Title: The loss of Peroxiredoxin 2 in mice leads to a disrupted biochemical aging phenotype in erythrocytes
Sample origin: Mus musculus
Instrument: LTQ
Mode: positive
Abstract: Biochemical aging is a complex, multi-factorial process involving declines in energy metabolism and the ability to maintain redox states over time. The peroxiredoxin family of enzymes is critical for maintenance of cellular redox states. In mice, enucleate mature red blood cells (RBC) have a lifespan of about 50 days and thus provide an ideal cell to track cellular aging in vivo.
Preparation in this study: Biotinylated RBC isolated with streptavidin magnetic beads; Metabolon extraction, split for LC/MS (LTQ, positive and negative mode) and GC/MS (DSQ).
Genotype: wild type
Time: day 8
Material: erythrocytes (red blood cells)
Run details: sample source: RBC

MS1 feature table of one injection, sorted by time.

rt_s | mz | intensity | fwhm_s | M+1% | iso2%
373 | 797.5 | 2.8e4 | 4 | - | -
373 | 544.2 | 2.6e4 | 5 | - | -
373 | 692.5 | 2.3e4 | 3 | - | -
373 | 796.3 | 2.2e4 | 6 | - | -
373 | 816.5 | 2.2e4 | 6 | - | -
373 | 160.4 | 2.2e4 | 5 | - | -
373 | 236.1 | 2.1e4 | 9 | - | -
373 | 722.0 | 2.1e4 | 6 | - | -
373 | 548.5 | 2.1e4 | 5 | - | -
373 | 274.1 | 1.9e4 | 3 | - | -
373 | 250.2 | 1.8e4 | 9 | - | -
373 | 850.6 | 1.8e4 | 3 | - | -
373 | 252.1 | 1.5e4 | 21 | - | -
373 | 894.4 | 1.5e4 | 5 | - | -
373 | 632.9 | 1.5e4 | 2 | - | -
373 | 389.0 | 1.5e4 | 3 | - | -
373 | 380.3 | 1.4e4 | 11 | - | -
373 | 607.5 | 1.1e4 | 3 | - | -
373 | 803.5 | 3.7e4 | 7 | - | -
373 | 218.1 | 3.2e4 | 21 | - | -
373 | 497.3 | 3.2e4 | 5 | - | -
373 | 749.5 | 3.1e4 | 6 | - | -
373 | 818.4 | 3.1e4 | 4 | - | -
373 | 730.3 | 3.0e4 | 2 | - | -
373 | 840.1 | 2.2e4 | 3 | - | -
373 | 284.2 | 2.1e4 | 13 | - | -
373 | 916.6 | 2.1e4 | 4 | - | -
373 | 538.2 | 2.0e4 | 2 | - | -
373 | 925.6 | 1.9e4 | 6 | - | -
373 | 778.3 | 1.8e4 | 10 | - | -
373 | 267.2 | 1.8e4 | 12 | - | -
373 | 561.8 | 1.7e4 | 2 | - | -
373 | 364.3 | 1.7e4 | 3 | - | -
373 | 869.7 | 1.5e4 | 3 | - | -
373 | 688.4 | 1.0e4 | 3 | - | -
373 | 440.2 | 6.0e4 | 5 | - | -
373 | 477.9 | 4.6e4 | 6 | - | -
373 | 255.2 | 3.9e4 | 23 | - | -
373 | 824.2 | 3.7e4 | 4 | - | -
373 | 864.0 | 3.4e4 | 5 | - | -
373 | 838.7 | 3.3e4 | 5 | - | -
373 | 377.2 | 2.9e4 | 6 | - | -
373 | 841.0 | 2.8e4 | 4 | 70 | -
373 | 483.4 | 2.3e4 | 5 | - | -
373 | 249.1 | 2.2e4 | 5 | - | -
373 | 533.2 | 1.9e4 | 8 | - | -
373 | 341.2 | 1.8e4 | 9 | - | -
373 | 550.4 | 1.6e4 | 3 | - | -
373 | 378.3 | 1.5e4 | 14 | - | -
373 | 379.3 | 1.4e4 | 4 | - | -
374 | 382.2 | 3.7e4 | 14 | - | -
374 | 432.3 | 3.5e4 | 5 | - | -
374 | 268.2 | 3.3e4 | 9 | - | -
374 | 189.0 | 3.2e4 | 10 | - | -
374 | 306.0 | 3.0e4 | 5 | - | -
374 | 416.2 | 2.7e4 | 3 | - | -
374 | 270.2 | 2.7e4 | 7 | - | -
374 | 904.5 | 2.7e4 | 6 | - | -
374 | 235.1 | 2.6e4 | 11 | - | -
374 | 289.1 | 2.4e4 | 10 | - | -
374 | 507.3 | 2.3e4 | 11 | - | -
374 | 498.3 | 2.3e4 | 13 | - | -
374 | 405.8 | 2.3e4 | 3 | - | -
374 | 191.1 | 2.2e4 | 3 | - | -
374 | 334.0 | 2.2e4 | 12 | - | -
374 | 310.2 | 2.2e4 | 10 | - | -
374 | 511.2 | 2.1e4 | 6 | - | -
374 | 314.2 | 2.0e4 | 23 | - | -
374 | 895.6 | 2.0e4 | 4 | - | -
374 | 610.1 | 2.0e4 | 9 | - | -
374 | 747.6 | 1.9e4 | 7 | - | -
374 | 311.3 | 1.9e4 | 12 | - | -
374 | 542.2 | 1.8e4 | 4 | - | -
374 | 782.6 | 1.7e4 | 6 | - | -
374 | 540.8 | 1.5e4 | 4 | - | -
374 | 744.5 | 1.4e4 | 3 | - | -
374 | 903.5 | 1.4e4 | 4 | - | -
374 | 445.3 | 4.4e4 | 4 | - | -
374 | 399.2 | 4.0e4 | 4 | - | -
374 | 362.2 | 3.9e4 | 14 | - | -
374 | 438.7 | 3.8e4 | 4 | - | -
374 | 863.1 | 3.6e4 | 6 | - | -
374 | 336.2 | 2.6e4 | 6 | - | -
374 | 449.5 | 2.5e4 | 6 | - | -
374 | 584.3 | 2.1e4 | 9 | - | -
374 | 714.3 | 2.0e4 | 3 | - | -
374 | 448.2 | 2.0e4 | 5 | - | -
374 | 630.4 | 1.9e4 | 4 | - | -
374 | 451.2 | 1.8e4 | 9 | - | -
374 | 649.4 | 1.3e4 | 3 | - | -
374 | 439.4 | 6.3e4 | 3 | - | -
374 | 179.1 | 5.1e4 | 14 | - | -
374 | 861.1 | 4.6e4 | 4 | 71 | -
374 | 383.4 | 4.0e4 | 12 | - | -
374 | 368.4 | 3.7e4 | 11 | - | -
374 | 332.1 | 3.6e4 | 3 | - | -
374 | 481.8 | 3.5e4 | 4 | - | -
374 | 318.2 | 2.9e4 | 5 | - | -
374 | 872.7 | 2.8e4 | 4 | - | -
374 | 294.1 | 2.8e4 | 9 | - | -
374 | 322.0 | 2.7e4 | 4 | - | -
374 | 850.3 | 2.7e4 | 3 | - | -
374 | 388.3 | 2.5e4 | 8 | - | -
374 | 357.2 | 2.1e4 | 4 | - | -
374 | 867.1 | 2.0e4 | 3 | - | -
374 | 819.6 | 2.0e4 | 3 | - | -
374 | 732.1 | 1.6e4 | 4 | - | -
374 | 535.4 | 1.6e4 | 3 | - | -
374 | 866.0 | 1.5e4 | 4 | - | -
374 | 870.7 | 1.4e4 | 4 | - | -
374 | 471.2 | 1.1e4 | 4 | - | -
374 | 650.1 | 9.5e3 | 5 | - | -
374 | 554.2 | 9.4e3 | 6 | - | -
374 | 539.1 | 8.1e3 | 6 | - | -
375 | 825.2 | 6.7e4 | 4 | - | -
375 | 826.9 | 5.6e4 | 5 | - | -
375 | 503.2 | 4.6e4 | 5 | - | -
375 | 859.8 | 4.2e4 | 3 | - | -
375 | 427.2 | 3.7e4 | 16 | - | -
375 | 519.2 | 3.6e4 | 3 | - | -
375 | 344.1 | 3.5e4 | 2 | - | -
375 | 283.1 | 3.5e4 | 3 | - | -
375 | 308.1 | 3.1e4 | 13 | - | -
375 | 509.5 | 2.8e4 | 1 | - | -
375 | 812.6 | 2.6e4 | 3 | - | -
375 | 524.2 | 2.5e4 | 2 | - | -
375 | 534.4 | 2.5e4 | 5 | - | -
375 | 529.2 | 2.5e4 | 5 | - | -
375 | 520.0 | 2.4e4 | 3 | - | -
375 | 874.5 | 2.3e4 | 6 | - | -
375 | 532.2 | 2.0e4 | 2 | - | -
375 | 345.2 | 2.0e4 | 7 | - | -
375 | 745.5 | 2.0e4 | 7 | - | -
375 | 663.6 | 1.8e4 | 3 | - | -
375 | 516.0 | 1.8e4 | 3 | - | -
375 | 514.5 | 1.6e4 | 2 | - | -
375 | 793.4 | 1.6e4 | 6 | - | -
375 | 547.6 | 1.5e4 | 3 | - | -
375 | 783.7 | 1.4e4 | 3 | - | -
375 | 319.4 | 1.4e4 | 4 | - | -
375 | 517.6 | 1.4e4 | 4 | - | -
375 | 768.4 | 1.3e4 | 6 | - | -
375 | 512.2 | 1.3e4 | 4 | - | -
375 | 366.4 | 1.2e4 | 3 | - | -
375 | 825.8 | 4.8e4 | 6 | - | -
375 | 302.2 | 4.3e4 | 6 | - | -
375 | 293.4 | 3.8e4 | 3 | - | -
375 | 766.4 | 3.6e4 | 3 | - | -
375 | 298.1 | 3.1e4 | 24 | - | -
375 | 429.3 | 2.6e4 | 10 | - | -
375 | 781.5 | 2.6e4 | 3 | - | -
375 | 882.4 | 2.3e4 | 2 | - | -
375 | 523.4 | 2.0e4 | 4 | - | -
375 | 779.5 | 1.9e4 | 3 | - | -
375 | 914.2 | 1.9e4 | 3 | - | -
375 | 531.1 | 1.7e4 | 5 | - | -
375 | 916.1 | 1.7e4 | 11 | - | -
375 | 905.5 | 1.6e4 | 2 | - | -
375 | 611.9 | 1.4e4 | 3 | - | -
375 | 614.0 | 1.4e4 | 4 | - | -
375 | 238.1 | 1.2e4 | 4 | - | -
375 | 720.7 | 9.5e3 | 4 | - | -
375 | 472.3 | 9.5e3 | 4 | - | -
375 | 865.5 | 9.5e3 | 5 | - | -
376 | 824.7 | 5.6e4 | 3 | - | -
376 | 479.1 | 4.8e4 | 9 | - | -
376 | 409.4 | 4.1e4 | 4 | - | -
376 | 464.0 | 3.2e4 | 3 | - | -
376 | 875.2 | 3.0e4 | 3 | - | -
376 | 780.5 | 2.9e4 | 4 | - | -
376 | 871.9 | 2.2e4 | 4 | - | -
376 | 239.1 | 2.1e4 | 8 | - | -
376 | 774.6 | 2.0e4 | 4 | - | -
376 | 343.9 | 1.8e4 | 4 | - | -
376 | 889.4 | 1.6e4 | 3 | - | -
376 | 843.5 | 1.4e4 | 5 | - | -
376 | 276.1 | 1.2e4 | 12 | - | -
376 | 381.3 | 1.2e4 | 3 | - | -
376 | 494.3 | 1.1e4 | 3 | - | -
376 | 687.3 | 1.1e4 | 4 | - | -
376 | 769.2 | 1.0e4 | 3 | - | -
376 | 502.3 | 1.0e4 | 2 | - | -
376 | 212.1 | 4.5e4 | 14 | - | -
376 | 831.9 | 4.0e4 | 2 | - | -
376 | 800.8 | 3.9e4 | 2 | - | -
376 | 296.0 | 3.0e4 | 10 | - | -
376 | 891.1 | 2.6e4 | 7 | - | -
376 | 772.5 | 1.9e4 | 2 | - | -
376 | 702.2 | 1.8e4 | 2 | - | -
376 | 556.3 | 1.7e4 | 10 | - | -
376 | 719.3 | 1.7e4 | 2 | - | -
376 | 880.2 | 1.7e4 | 3 | - | -
376 | 846.6 | 1.6e4 | 2 | - | -
376 | 536.2 | 1.6e4 | 3 | - | -
376 | 868.5 | 1.6e4 | 4 | - | -
376 | 601.5 | 1.6e4 | 8 | - | -
376 | 864.9 | 1.6e4 | 3 | - | -
376 | 452.0 | 1.4e4 | 3 | - | -
376 | 618.3 | 1.3e4 | 4 | - | -
376 | 576.6 | 9.6e3 | 4 | - | -
